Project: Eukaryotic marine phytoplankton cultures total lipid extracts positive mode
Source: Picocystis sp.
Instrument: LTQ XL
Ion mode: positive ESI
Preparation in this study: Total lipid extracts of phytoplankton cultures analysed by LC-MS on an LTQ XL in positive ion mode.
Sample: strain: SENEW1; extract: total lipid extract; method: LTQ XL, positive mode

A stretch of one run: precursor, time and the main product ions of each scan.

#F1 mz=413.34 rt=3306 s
peak 170.9757 8
peak 188.9658 10
peak 301.0500 100
peak 302.1351 15
peak 344.7168 7
peak 352.8216 4

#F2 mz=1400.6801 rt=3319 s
peak 1012.0237 17
peak 1130.5120 13
peak 1194.6532 19
peak 1206.0598 22
peak 1272.8821 20
peak 1282.4919 13
peak 1298.1497 22
peak 1313.2686 100
peak 1328.1908 15
peak 1340.2036 22
peak 1353.5555 37
peak 1354.3160 15
peak 1358.5339 31
peak 1367.0476 37
peak 1368.5266 21
peak 1376.6328 26
peak 1381.0361 18
peak 1382.6628 19

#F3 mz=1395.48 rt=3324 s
peak 962.4065 20
peak 1116.3206 17
peak 1134.3969 16
peak 1190.7427 31
peak 1205.1183 19
peak 1216.2214 16
peak 1238.7756 29
peak 1270.6166 32
peak 1274.2842 36
peak 1285.9751 34
peak 1297.0665 28
peak 1324.5404 32
peak 1336.6433 19
peak 1345.6597 80
peak 1369.7476 100
peak 1372.5613 41
peak 1376.2064 22
peak 1376.9092 39

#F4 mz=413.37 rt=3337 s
peak 170.9518 8
peak 188.9165 12
peak 301.0824 100
peak 302.0638 14
peak 344.6636 9
peak 352.9195 5

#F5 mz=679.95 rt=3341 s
peak 542.5416 6
peak 544.7248 15
peak 560.6155 4
peak 562.6008 6
peak 610.8145 15
peak 611.7491 5
peak 612.7437 23
peak 622.5762 6
peak 632.6562 5
peak 661.2803 5
peak 663.2751 100

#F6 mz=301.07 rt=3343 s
peak 170.9607 78
peak 171.8719 11
peak 189.0008 100

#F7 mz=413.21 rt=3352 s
peak 170.9539 9
peak 188.9964 12
peak 301.0742 100
peak 302.1901 19
peak 344.7371 7
peak 352.7924 6
peak 354.8587 4

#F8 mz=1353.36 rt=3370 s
peak 575.5556 30
peak 623.6500 38
peak 1143.7579 43
peak 1172.4816 29
peak 1181.3696 26
peak 1202.0016 40
peak 1251.0747 26
peak 1268.1519 35
peak 1273.8506 54
peak 1283.6067 38
peak 1285.6232 48
peak 1305.2192 34
peak 1311.1635 40
peak 1317.5000 33
peak 1318.7957 47
peak 1321.7378 60
peak 1328.1195 100
peak 1339.7529 100

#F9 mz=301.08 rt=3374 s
peak 170.9457 97
peak 171.9135 11
peak 188.9605 100

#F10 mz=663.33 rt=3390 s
peak 551.2197 40
peak 607.2363 100
peak 608.2761 11

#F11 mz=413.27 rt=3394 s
peak 170.8891 7
peak 188.8955 11
peak 301.0764 100
peak 302.1123 12
peak 344.8020 5

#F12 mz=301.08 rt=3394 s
peak 170.9752 77
peak 171.9992 4
peak 188.9534 100
peak 190.0287 10

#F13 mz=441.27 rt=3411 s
peak 170.7923 6
peak 289.0403 10
peak 304.7403 9
peak 315.0233 100
peak 316.1257 15
peak 324.8509 8
peak 326.7827 10
peak 355.7153 5
peak 356.6578 6
peak 372.7890 22
peak 373.7970 5
peak 380.1496 6
peak 380.9133 32
peak 382.8763 20
peak 384.0358 19
peak 399.3348 5
peak 422.1860 6
peak 423.2971 17

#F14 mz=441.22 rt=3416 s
peak 170.9051 7
peak 304.8598 8
peak 315.1321 100
peak 316.2119 23
peak 322.8680 7
peak 324.7129 17
peak 326.7608 14
peak 354.7871 8
peak 356.8793 7
peak 372.7827 31
peak 373.7852 6
peak 380.9420 29
peak 382.9207 24
peak 384.0877 20
peak 393.9023 6
peak 395.0558 12
peak 423.1529 16
peak 424.1378 10

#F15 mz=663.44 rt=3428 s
peak 495.2673 4
peak 551.2559 43
peak 552.2276 9
peak 607.2938 100
peak 608.3396 21

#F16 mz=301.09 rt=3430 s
peak 170.9510 100
peak 188.9599 83
peak 190.0748 15

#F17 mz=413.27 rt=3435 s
peak 170.9709 9
peak 188.9066 12
peak 301.0425 100
peak 302.1354 17
peak 344.8829 7

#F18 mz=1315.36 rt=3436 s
peak 536.4313 22
peak 1042.3297 23
peak 1069.4324 43
peak 1133.3315 20
peak 1143.5798 20
peak 1209.1758 23
peak 1212.6609 22
peak 1232.1202 28
peak 1245.3931 37
peak 1246.1649 34
peak 1248.5391 23
peak 1251.9131 20
peak 1268.7327 19
peak 1288.9695 100
peak 1289.9590 22
peak 1295.3173 21
peak 1296.5607 42
peak 1307.6937 25

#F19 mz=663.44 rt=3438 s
peak 551.2424 38
peak 552.3209 10
peak 607.2877 100
peak 608.3743 20

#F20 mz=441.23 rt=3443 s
peak 170.9098 10
peak 268.7482 6
peak 278.8463 6
peak 304.7322 5
peak 315.1158 100
peak 316.1290 15
peak 322.9237 7
peak 325.0087 9
peak 326.8687 8
peak 354.8224 11
peak 356.9706 8
peak 372.8100 27
peak 379.9362 7
peak 380.9107 31
peak 382.7399 31
peak 384.3582 13
peak 394.8839 11
peak 423.3714 14

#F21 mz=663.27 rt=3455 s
peak 495.2493 5
peak 551.2276 49
peak 606.7960 10
peak 607.3998 100

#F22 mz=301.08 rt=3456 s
peak 153.0632 5
peak 170.9888 100
peak 171.9811 5
peak 188.9672 97
peak 189.9807 15

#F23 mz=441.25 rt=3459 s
peak 304.9330 11
peak 315.1228 100
peak 316.1721 17
peak 324.6833 13
peak 326.8038 16
peak 354.8996 8
peak 356.8985 9
peak 371.9677 11
peak 372.8425 14
peak 379.8699 10
peak 380.9089 22
peak 381.8590 6
peak 382.7917 18
peak 384.0971 11
peak 385.0304 7
peak 404.8906 9
peak 423.1505 18
peak 424.1172 9

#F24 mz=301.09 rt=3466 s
peak 170.9207 100
peak 171.9361 10
peak 188.9946 94
peak 189.9212 18

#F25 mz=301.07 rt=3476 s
peak 153.0586 7
peak 170.9957 100
peak 172.0453 10
peak 188.9255 98

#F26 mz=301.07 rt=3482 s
peak 170.9432 95
peak 171.9379 12
peak 188.9884 100
peak 190.0062 18

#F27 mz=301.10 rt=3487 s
peak 153.0703 5
peak 170.9155 87
peak 171.9071 5
peak 188.9069 100
peak 190.0099 11

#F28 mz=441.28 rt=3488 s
peak 170.9801 7
peak 315.0848 100
peak 316.1436 22
peak 322.9722 8
peak 324.7722 5
peak 326.9238 15
peak 327.9075 8
peak 355.7861 6
peak 356.8849 11
peak 372.7705 17
peak 380.2347 10
peak 380.9807 23
peak 382.7856 12
peak 384.0191 18
peak 384.8378 10
peak 393.9332 7
peak 394.9776 10
peak 423.3633 24

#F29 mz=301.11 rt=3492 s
peak 171.0243 82
peak 172.0569 9
peak 188.9808 100
peak 189.9427 11

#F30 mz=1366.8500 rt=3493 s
peak 997.2578 24
peak 1008.8978 21
peak 1024.0623 21
peak 1026.7316 20
peak 1107.9313 34
peak 1136.6451 39
peak 1137.9686 37
peak 1251.3051 23
peak 1259.9360 40
peak 1297.7107 32
peak 1302.2646 25
peak 1318.8230 100
peak 1324.7134 29
peak 1337.3131 92
peak 1343.4429 27
peak 1344.2340 33
peak 1350.4470 70
peak 1352.4822 51

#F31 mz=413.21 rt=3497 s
peak 170.9125 10
peak 189.0323 11
peak 301.1211 100
peak 302.0796 16

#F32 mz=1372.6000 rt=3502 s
peak 953.8251 20
peak 1131.4697 64
peak 1133.1376 23
peak 1278.8477 32
peak 1295.9177 31
peak 1303.2764 86
peak 1307.6416 100
peak 1311.5798 56
peak 1312.7507 76
peak 1324.0925 29
peak 1326.3112 39
peak 1327.3636 31
peak 1334.7632 91
peak 1335.9971 27
peak 1337.2046 98
peak 1348.1293 35
peak 1355.9299 21
peak 1370.3752 21

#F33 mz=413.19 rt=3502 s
peak 170.9695 8
peak 189.0157 10
peak 301.1071 100
peak 302.2173 15
peak 344.8406 5
peak 352.8024 5

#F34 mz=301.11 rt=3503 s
peak 171.0029 100
peak 171.9792 11
peak 189.0347 92

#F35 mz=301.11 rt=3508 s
peak 170.9579 95
peak 171.9740 8
peak 188.9949 100
peak 190.0130 12
peak 260.3169 5

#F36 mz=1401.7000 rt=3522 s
peak 1124.6586 29
peak 1154.7084 39
peak 1188.7852 34
peak 1243.7371 50
peak 1247.1290 30
peak 1300.6193 68
peak 1309.5194 35
peak 1313.1146 100
peak 1328.7488 51
peak 1342.6648 31
peak 1354.1975 53
peak 1360.7439 69
peak 1361.6333 44
peak 1366.3503 69
peak 1370.1389 73
peak 1376.1836 33
peak 1376.7837 71
peak 1387.6285 51

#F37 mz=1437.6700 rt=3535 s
peak 949.4175 22
peak 1149.6729 35
peak 1188.4915 31
peak 1197.1791 27
peak 1247.9479 20
peak 1272.5225 46
peak 1301.2646 24
peak 1324.5474 63
peak 1335.3495 30
peak 1351.8096 18
peak 1360.1802 30
peak 1369.3087 29
peak 1378.3527 67
peak 1386.9105 35
peak 1406.0225 39
peak 1412.2440 54
peak 1413.8252 100
peak 1416.0577 25

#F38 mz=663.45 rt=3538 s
peak 551.2106 35
peak 552.2951 6
peak 607.2666 100
peak 608.3590 21

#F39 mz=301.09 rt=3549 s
peak 170.9501 98
peak 171.9642 4
peak 188.9875 100
peak 189.9958 10

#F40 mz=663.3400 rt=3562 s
peak 551.2071 40
peak 552.2572 5
peak 607.2870 100
peak 608.2973 12

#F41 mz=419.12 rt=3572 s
peak 126.9706 41
peak 148.9039 91
peak 166.9956 9
peak 274.1821 21
peak 274.9433 100
peak 281.9066 5
peak 282.7789 7
peak 290.9378 5
peak 292.9718 59
peak 332.6945 5
peak 350.8012 14
peak 358.9118 9
peak 400.9757 4

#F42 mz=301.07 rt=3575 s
peak 170.9061 80
peak 172.0147 5
peak 189.0391 100
peak 190.0107 13

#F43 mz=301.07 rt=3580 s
peak 170.9694 76
peak 171.9998 8
peak 188.9262 100
peak 189.9166 14

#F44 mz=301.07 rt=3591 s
peak 170.9583 99
peak 171.9676 13
peak 188.9393 100
peak 190.0645 6

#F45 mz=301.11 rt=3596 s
peak 170.9757 98
peak 171.9702 14
peak 188.9809 100
peak 190.0370 11

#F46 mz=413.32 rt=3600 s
peak 170.9599 8
peak 188.8996 12
peak 301.1085 100
peak 302.1635 16
peak 352.7966 5

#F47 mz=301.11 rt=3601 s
peak 170.9631 94
peak 172.1010 12
peak 188.9853 100
peak 190.0410 8

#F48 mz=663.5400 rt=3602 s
peak 551.2193 39
peak 552.2402 11
peak 607.2650 100
peak 608.2986 25

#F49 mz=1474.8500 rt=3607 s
peak 1244.6970 33
peak 1253.8911 15
peak 1274.0211 16
peak 1278.4059 15
peak 1346.7532 25
peak 1354.1477 15
peak 1370.5935 26
peak 1381.8293 16
peak 1388.3434 41
peak 1395.2212 21
peak 1417.1654 100
peak 1421.7333 27
peak 1424.7083 38
peak 1428.4722 26
peak 1431.6982 21
peak 1438.0592 87
peak 1441.4249 60
peak 1451.5829 19

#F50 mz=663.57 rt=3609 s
peak 551.2120 35
peak 552.3211 10
peak 607.3027 100
peak 608.2641 23

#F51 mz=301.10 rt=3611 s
peak 170.9503 83
peak 188.9998 100
peak 189.9019 15

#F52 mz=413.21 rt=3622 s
peak 170.9568 7
peak 188.9523 11
peak 301.0565 100
peak 302.1529 17
peak 344.7439 7
peak 352.8322 5

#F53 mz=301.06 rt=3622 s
peak 170.9884 74
peak 171.9370 10
peak 188.9498 100
peak 190.0956 8

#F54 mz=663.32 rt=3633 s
peak 495.3148 4
peak 551.2333 38
peak 552.2502 6
peak 607.2563 100
peak 608.2937 15

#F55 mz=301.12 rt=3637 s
peak 170.9688 78
peak 188.9385 100
peak 189.8955 11

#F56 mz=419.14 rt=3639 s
peak 126.9995 42
peak 148.9861 100
peak 166.9926 8
peak 274.1606 24
peak 274.8797 81
peak 281.8615 4
peak 282.8315 11
peak 290.9146 6
peak 293.0801 49
peak 300.7513 4
peak 334.9030 4
peak 350.9360 14
peak 351.9404 5
peak 358.8218 8
peak 360.9948 4
peak 400.3072 5
peak 401.1573 8

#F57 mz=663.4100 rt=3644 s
peak 495.3319 4
peak 551.2285 41
peak 552.2818 6
peak 607.2794 100
peak 608.3328 18

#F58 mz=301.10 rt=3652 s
peak 170.8890 100
peak 172.0165 10
peak 189.0126 92
peak 190.0764 5

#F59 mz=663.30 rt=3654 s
peak 551.2407 42
peak 607.2585 100
peak 608.2701 11

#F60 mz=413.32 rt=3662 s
peak 170.9407 9
peak 189.0271 10
peak 301.0666 100
peak 302.1156 18
peak 344.9491 6
peak 352.8130 5
peak 354.7846 5
